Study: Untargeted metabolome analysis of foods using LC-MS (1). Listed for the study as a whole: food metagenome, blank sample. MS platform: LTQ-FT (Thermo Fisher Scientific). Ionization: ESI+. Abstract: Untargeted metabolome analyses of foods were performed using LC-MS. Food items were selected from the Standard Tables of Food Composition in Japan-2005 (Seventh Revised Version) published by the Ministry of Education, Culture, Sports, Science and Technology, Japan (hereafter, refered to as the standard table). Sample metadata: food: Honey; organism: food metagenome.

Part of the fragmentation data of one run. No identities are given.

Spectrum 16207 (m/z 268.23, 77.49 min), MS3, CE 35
m/z	INTENSITY
212.142	1000
213.165	85

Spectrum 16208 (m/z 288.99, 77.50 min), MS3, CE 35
m/z	INTENSITY
235.193	1000
271.088	329

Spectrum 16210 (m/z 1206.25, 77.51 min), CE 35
m/z	INTENSITY
374.288	42
592.361	105
635.421	286
636.442	87
952.787	105
958.665	291
976.604	475
996.414	383
1022.695	352
1029.641	187
1062.781	98
1076.202	221
1115.557	261
1145.985	291
1152.743	121
1184.165	342
1185.858	95
1187.816	1000

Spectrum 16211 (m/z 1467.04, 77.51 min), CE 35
m/z	INTENSITY
943.003	195
946.513	624
1306.276	1000
1437.568	390
1439.719	501
1448.297	335
1449.707	388

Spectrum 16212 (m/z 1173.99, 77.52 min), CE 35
m/z	INTENSITY
547.532	30
582.674	34
618.353	33
853.768	45
929.142	38
942.254	47
948.595	59
954.426	43
956.743	32
960.428	129
966.217	76
978.742	45
987.419	32
993.427	282
1010.050	47
1010.695	52
1022.016	55
1035.772	33
1041.839	55
1065.867	34
1101.734	113
1108.187	49
1118.925	71
1122.896	275
1126.298	157
1150.006	265
1152.073	209
1155.543	1000

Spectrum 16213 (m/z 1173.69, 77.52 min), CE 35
m/z	INTENSITY
498.923	62
636.580	245
705.340	124
904.879	77
990.738	98
1021.775	127
1028.793	199
1116.870	66
1125.844	1000
1130.515	119
1142.957	184
1155.452	979
1156.300	174

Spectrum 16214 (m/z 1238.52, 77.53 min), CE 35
m/z	INTENSITY
846.261	1000
1086.678	778
1117.699	657

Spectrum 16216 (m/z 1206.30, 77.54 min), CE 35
m/z	INTENSITY
521.357	46
660.151	52
733.327	36
888.913	44
990.519	67
996.211	133
1054.466	93
1072.179	30
1076.347	317
1155.319	184
1158.527	370
1159.504	46
1166.379	57
1171.413	90
1181.703	45
1182.706	82
1187.838	1000
1192.120	69

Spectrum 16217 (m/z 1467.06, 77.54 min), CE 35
m/z	INTENSITY
946.561	1000

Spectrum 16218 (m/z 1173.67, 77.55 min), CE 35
m/z	INTENSITY
548.382	959
592.885	96
655.366	432
658.391	625
975.414	274
1038.247	198
1049.472	96
1109.144	1000
1125.918	505
1126.694	198
1149.691	822
1155.501	301

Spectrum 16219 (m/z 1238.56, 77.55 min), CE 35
m/z	INTENSITY
1180.384	167
1190.936	1000
1220.724	854

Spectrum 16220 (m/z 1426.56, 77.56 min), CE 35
m/z	INTENSITY
502.442	547
1176.291	422
1345.910	1000

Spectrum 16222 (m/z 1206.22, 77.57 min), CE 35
m/z	INTENSITY
411.050	44
513.273	58
667.502	51
947.598	163
975.281	89
996.884	54
1054.253	128
1076.500	163
1079.008	38
1158.633	179
1181.996	248
1184.242	262
1187.863	1000

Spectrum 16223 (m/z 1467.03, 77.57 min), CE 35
m/z	INTENSITY
553.437	195
929.459	283
946.443	1000
1036.365	433
1449.693	766

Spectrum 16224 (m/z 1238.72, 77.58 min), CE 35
m/z	INTENSITY
400.240	90
978.026	375
996.521	404
1062.302	487
1103.891	299
1107.337	1000
1143.305	808
1179.035	168
1220.268	921

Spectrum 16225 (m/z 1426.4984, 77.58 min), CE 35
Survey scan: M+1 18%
m/z	INTENSITY
1234.552	1000

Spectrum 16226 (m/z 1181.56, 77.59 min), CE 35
m/z	INTENSITY
683.542	784
793.817	201
810.953	539
821.531	342
822.215	203
825.194	222
826.972	370
840.274	241
852.583	282
863.574	233
864.719	628
899.120	315
916.692	539
920.287	198
921.800	295
926.073	308
951.337	287
954.253	1000
960.251	998
962.372	331
966.543	198
967.746	220
994.034	596
998.609	323
1000.328	567
1016.375	622
1028.525	226
1060.719	370
1064.903	578
1099.002	336
1115.711	239
1132.980	212
1141.131	433
1142.979	326
1161.319	243
1165.109	181

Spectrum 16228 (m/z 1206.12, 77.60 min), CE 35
m/z	INTENSITY
541.288	41
1014.412	82
1015.577	180
1046.028	256
1151.631	33
1154.666	305
1182.111	378
1187.758	1000

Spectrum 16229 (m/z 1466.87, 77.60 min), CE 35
m/z	INTENSITY
914.322	148
1239.409	425
1394.892	337
1408.352	75
1443.881	1000

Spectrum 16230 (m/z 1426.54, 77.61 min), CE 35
m/z	INTENSITY
912.485	1000
1316.098	130

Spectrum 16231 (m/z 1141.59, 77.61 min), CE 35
m/z	INTENSITY
514.158	62
754.383	133
906.597	243
1042.568	52
1061.245	126
1088.421	69
1090.367	79
1093.705	221
1094.448	89
1102.418	43
1104.983	56
1110.326	41
1116.662	61
1123.079	1000
1123.799	61

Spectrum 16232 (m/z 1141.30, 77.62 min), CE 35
m/z	INTENSITY
422.851	59
496.343	210
501.881	70
759.430	122
1122.987	1000

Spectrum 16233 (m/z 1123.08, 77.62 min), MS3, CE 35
m/z	INTENSITY
399.423	1000

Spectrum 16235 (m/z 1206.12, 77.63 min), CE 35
m/z	INTENSITY
522.371	48
860.911	154
1078.598	76
1158.291	715
1175.038	461
1180.704	586
1185.298	49
1187.872	1000
1188.732	738
1197.708	467

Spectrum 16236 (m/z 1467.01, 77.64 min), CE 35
m/z	INTENSITY
1159.440	1000

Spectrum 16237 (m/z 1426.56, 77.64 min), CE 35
m/z	INTENSITY
1097.197	221
1361.841	1000
1395.643	148

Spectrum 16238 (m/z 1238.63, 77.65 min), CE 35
m/z	INTENSITY
718.669	199
1025.279	182
1076.384	102
1087.569	330
1094.630	232
1197.614	398
1212.152	235
1220.150	1000

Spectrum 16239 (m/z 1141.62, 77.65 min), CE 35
m/z	INTENSITY
911.882	226
1123.087	1000
1124.006	89

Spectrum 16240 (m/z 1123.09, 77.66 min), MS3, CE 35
m/z	INTENSITY
1078.246	1000

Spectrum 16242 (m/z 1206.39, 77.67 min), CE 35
m/z	INTENSITY
614.675	53
965.272	84
976.311	109
1047.379	86
1063.734	30
1070.514	140
1076.689	52
1096.282	114
1129.423	43
1158.708	147
1160.146	130
1182.193	330
1183.437	44
1184.397	524
1185.200	53
1187.923	1000

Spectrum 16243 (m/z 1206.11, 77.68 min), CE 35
m/z	INTENSITY
481.752	35
618.451	61
867.492	34
873.452	81
893.261	145
965.045	195
971.743	146
1008.552	247
1034.382	60
1047.339	37
1057.989	108
1106.497	53
1158.357	133
1175.726	129
1182.048	344
1184.395	235
1187.956	1000
1188.656	101
1190.981	72

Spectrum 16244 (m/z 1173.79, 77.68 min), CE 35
m/z	INTENSITY
587.627	81
626.188	63
896.332	44
954.563	102
960.280	202
984.659	77
999.594	40
1010.278	55
1023.521	31
1042.663	87
1052.702	110
1058.908	47
1070.815	66
1108.461	35
1122.352	110
1126.269	254
1130.151	56
1155.429	1000
1156.330	197

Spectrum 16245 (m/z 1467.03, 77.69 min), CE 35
m/z	INTENSITY
689.308	701
805.535	440
1017.620	262
1449.758	1000

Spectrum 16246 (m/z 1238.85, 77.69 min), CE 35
m/z	INTENSITY
556.143	221
718.258	410
845.353	233
1058.657	133
1089.332	447
1090.789	75
1101.363	831
1191.123	1000
1203.670	70
1204.753	191

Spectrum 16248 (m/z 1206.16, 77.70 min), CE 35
m/z	INTENSITY
790.444	138
957.382	95
1053.342	408
1115.491	91
1138.534	169
1158.487	40
1171.802	42
1187.741	1000
1188.495	253
1191.052	101

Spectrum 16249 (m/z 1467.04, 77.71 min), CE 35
m/z	INTENSITY
645.349	844
1267.659	1000

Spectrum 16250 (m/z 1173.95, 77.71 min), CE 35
m/z	INTENSITY
627.435	80
889.486	112
932.628	150
967.257	59
1028.574	99
1035.336	41
1047.723	335
1065.154	190
1072.287	242
1155.651	1000
1160.898	39

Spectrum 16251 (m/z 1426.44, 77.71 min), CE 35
m/z	INTENSITY
1408.832	1000

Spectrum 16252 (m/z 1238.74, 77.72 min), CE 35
m/z	INTENSITY
795.456	427
1079.493	189
1101.053	688
1107.091	792
1175.864	229
1190.759	1000
1214.587	848
1220.275	947
1222.883	399

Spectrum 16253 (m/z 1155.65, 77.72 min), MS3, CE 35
m/z	INTENSITY
527.663	307
563.858	1000
838.720	371
